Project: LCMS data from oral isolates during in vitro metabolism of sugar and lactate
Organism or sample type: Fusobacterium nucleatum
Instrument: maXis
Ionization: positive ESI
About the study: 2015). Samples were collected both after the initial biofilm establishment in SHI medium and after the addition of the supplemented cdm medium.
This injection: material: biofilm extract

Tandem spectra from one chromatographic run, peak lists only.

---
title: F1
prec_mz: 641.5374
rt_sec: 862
mass_to_charge: [641.530, 283.258, 200.957, 150.121, 601.414, 436.956, 158.963, 285.267, 639.504, 357.206]
I: [100, 23, 18, 18, 15, 15, 12, 11, 11, 11]

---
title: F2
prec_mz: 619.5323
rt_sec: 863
mass_to_charge: [540.014, 558.021, 477.980, 289.943, 393.962, 617.530, 226.948, 195.039, 603.041, 305.872]
I: [100, 56, 47, 42, 42, 34, 29, 27, 27, 26]

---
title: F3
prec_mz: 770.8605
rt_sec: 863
mass_to_charge: [226.950, 498.902, 195.096, 467.371, 489.362, 150.125, 517.385, 158.964, 431.928, 702.945]
I: [100, 41, 38, 36, 35, 33, 32, 31, 25, 23]

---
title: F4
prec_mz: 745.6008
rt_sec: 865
mass_to_charge: [709.376, 270.979, 608.886, 200.950, 540.890, 678.909, 226.948, 447.894, 244.984, 677.628]
I: [100, 23, 21, 19, 16, 14, 14, 11, 11, 11]

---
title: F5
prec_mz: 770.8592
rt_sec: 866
mass_to_charge: [158.965, 226.951, 566.878, 768.632, 430.910, 362.934, 489.364, 518.386, 768.561, 579.535]
I: [100, 93, 81, 55, 48, 48, 46, 45, 38, 36]

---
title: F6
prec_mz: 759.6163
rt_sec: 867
mass_to_charge: [759.607, 226.951, 265.958, 216.920, 688.623, 476.340, 488.873, 240.239, 702.882, 467.327]
I: [100, 30, 15, 13, 13, 12, 12, 12, 12, 11]

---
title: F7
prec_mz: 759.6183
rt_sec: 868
mass_to_charge: [759.608, 226.952, 757.599, 216.925, 475.344, 181.077, 158.959, 573.488, 488.869, 97.100]
I: [100, 42, 29, 22, 18, 15, 15, 14, 14, 13]

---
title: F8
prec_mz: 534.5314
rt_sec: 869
mass_to_charge: [226.952, 270.977, 135.005, 532.590, 493.090, 468.976, 332.007, 276.250, 475.324, 213.055]
I: [100, 90, 85, 73, 66, 64, 62, 60, 59, 57]

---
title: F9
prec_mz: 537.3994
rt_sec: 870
mass_to_charge: [537.394, 200.948, 265.961, 336.928, 264.272, 352.352, 195.039, 129.987, 525.614, 134.999]
I: [100, 22, 20, 13, 11, 9, 9, 8, 8, 8]

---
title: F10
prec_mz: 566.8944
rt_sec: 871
mass_to_charge: [226.949, 362.926, 158.966, 430.916, 282.280, 187.953, 294.942, 150.133, 221.936, 227.959]
I: [100, 59, 33, 26, 21, 17, 17, 16, 15, 14]

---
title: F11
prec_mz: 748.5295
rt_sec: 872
mass_to_charge: [748.527, 711.369, 709.383, 605.550, 710.381, 164.006, 606.554, 746.585, 200.953, 709.496]
I: [100, 77, 71, 60, 44, 41, 37, 36, 35, 30]
